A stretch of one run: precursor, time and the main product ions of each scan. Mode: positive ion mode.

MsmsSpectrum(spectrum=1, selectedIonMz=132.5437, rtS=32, msms=[
    (86.0509,6),
    (86.0976,100),
    (87.0978,6),
    (116.9661,9),
    (120.0262,9),
    (127.0004,10)
])

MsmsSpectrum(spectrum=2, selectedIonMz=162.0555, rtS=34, msms=[
    (100.0776,25),
    (101.0827,10),
    (114.9657,13),
    (127.0363,6),
    (134.0644,5),
    (139.9879,9),
    (142.9646,8),
    (144.0440,6),
    (144.9911,9),
    (150.0219,12),
    (162.0578,100)
])

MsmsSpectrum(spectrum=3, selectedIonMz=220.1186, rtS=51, msms=[
    (84.9618,5),
    (85.0660,4),
    (90.0379,4),
    (90.0560,26),
    (95.0504,3),
    (95.0892,4),
    (103.0740,3),
    (118.9231,2),
    (124.0800,15),
    (132.0992,7),
    (137.1007,3),
    (144.1008,4),
    (174.1133,3),
    (175.1197,5),
    (184.0146,4),
    (184.1003,19),
    (191.1125,4),
    (194.9523,4),
    (195.9519,4),
    (198.9634,3),
    (202.1046,20),
    (203.0884,4),
    (218.1036,3),
    (220.1199,100)
])

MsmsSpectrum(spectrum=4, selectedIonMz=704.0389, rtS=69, msms=[
    (242.9149,8),
    (368.9412,8),
    (371.9719,8),
    (372.9339,8),
    (444.8227,11),
    (446.1409,5),
    (459.9781,6),
    (460.4022,11),
    (493.4839,7),
    (507.7257,7),
    (513.5213,6),
    (538.0257,12),
    (582.0023,10),
    (592.7822,8),
    (602.0198,10),
    (622.0361,6),
    (624.8466,7),
    (630.9511,8),
    (644.0134,100),
    (645.0148,19),
    (648.5789,8),
    (649.1052,5),
    (652.4288,6)
])

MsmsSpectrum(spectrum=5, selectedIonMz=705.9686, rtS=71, msms=[
    (174.8832,10),
    (208.9456,13),
    (296.9377,10),
    (300.8961,10),
    (350.8543,12),
    (361.0906,5),
    (396.0532,9),
    (404.8562,7),
    (430.7762,6),
    (449.8162,6),
    (464.9953,6),
    (466.7807,7),
    (540.9984,14),
    (558.8762,8),
    (573.0181,8),
    (599.2527,8),
    (602.0161,13),
    (622.0231,6),
    (633.0281,9),
    (637.9680,8),
    (643.8683,7),
    (644.0107,100),
    (645.0193,34),
    (689.2217,6)
])

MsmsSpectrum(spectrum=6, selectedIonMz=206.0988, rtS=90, msms=[
    (91.0560,10),
    (116.9903,5),
    (118.0671,25),
    (125.9813,6),
    (127.0610,7),
    (131.0732,4),
    (132.0438,6),
    (132.0830,7),
    (133.0878,5),
    (143.1049,4),
    (144.0807,12),
    (146.0619,21),
    (147.0653,6),
    (149.1271,4),
    (159.0920,9),
    (170.0612,5),
    (171.0995,5),
    (184.9336,5),
    (187.9451,5),
    (188.0703,100),
    (189.0769,17),
    (190.0788,6)
])

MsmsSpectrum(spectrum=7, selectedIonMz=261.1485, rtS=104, msms=[
    (82.9441,85),
    (101.0576,65),
    (130.0510,75),
    (145.0472,52),
    (147.0812,52),
    (148.9689,55),
    (150.1293,100),
    (174.8767,65),
    (179.0624,60),
    (194.9547,87),
    (199.0293,77),
    (207.1715,60),
    (214.9474,40),
    (216.9722,52),
    (217.0620,72),
    (218.8941,75),
    (226.1097,82),
    (231.0171,67),
    (235.0238,90),
    (237.0255,55),
    (244.1143,57)
])

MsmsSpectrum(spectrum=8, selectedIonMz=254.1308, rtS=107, msms=[
    (89.0611,55),
    (90.0616,5),
    (103.0398,24),
    (107.0719,7),
    (121.0887,6),
    (123.1166,5),
    (133.0853,23),
    (134.0941,5),
    (141.1109,4),
    (147.0677,6),
    (164.9420,6),
    (177.1111,20),
    (181.0899,6),
    (185.0486,5),
    (191.0874,4),
    (193.0409,3),
    (195.1282,6),
    (203.9350,6),
    (207.1271,10),
    (208.0622,7),
    (231.9424,4),
    (232.9310,8),
    (235.1186,12),
    (239.0975,7),
    (239.1485,100),
    (252.2428,5)
])

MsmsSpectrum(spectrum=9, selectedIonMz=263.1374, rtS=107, msms=[
    (85.0284,3),
    (99.9836,4),
    (120.0837,2),
    (175.0752,3),
    (181.1544,3),
    (205.0486,3),
    (208.9902,4),
    (215.9039,4),
    (234.8594,5),
    (244.1359,5),
    (245.0815,3),
    (246.0786,3),
    (261.0845,3),
    (261.1297,100),
    (263.1371,36)
])

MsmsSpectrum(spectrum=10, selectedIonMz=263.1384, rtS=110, msms=[
    (261.0620,3),
    (261.1301,100),
    (263.1362,29)
])

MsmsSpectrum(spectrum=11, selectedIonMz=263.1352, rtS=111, msms=[
    (195.9659,3),
    (261.1310,100),
    (263.1376,43)
])

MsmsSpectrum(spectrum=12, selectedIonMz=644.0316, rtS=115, msms=[
    (131.0054,35),
    (229.0311,20),
    (277.0646,29),
    (309.9534,27),
    (318.0452,20),
    (323.9328,42),
    (338.9961,24),
    (339.2205,42),
    (355.0082,36),
    (363.0847,23),
    (376.2018,30),
    (462.8517,37),
    (478.8514,37),
    (479.5856,23),
    (483.4272,24),
    (505.9014,33),
    (525.1890,27),
    (525.4626,26),
    (534.9215,30),
    (537.9063,19),
    (544.0884,21),
    (556.1343,21),
    (564.1508,26),
    (565.0748,30),
    (589.2555,26),
    (600.0198,24),
    (602.0159,100),
    (613.7422,20),
    (617.9525,19),
    (619.9519,20),
    (621.5179,23),
    (641.0117,68)
])

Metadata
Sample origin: Homo sapiens
Acquired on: maXis
Study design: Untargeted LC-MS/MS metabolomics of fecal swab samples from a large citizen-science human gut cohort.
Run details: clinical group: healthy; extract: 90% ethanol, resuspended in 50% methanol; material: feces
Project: AmericanGut3K dataset
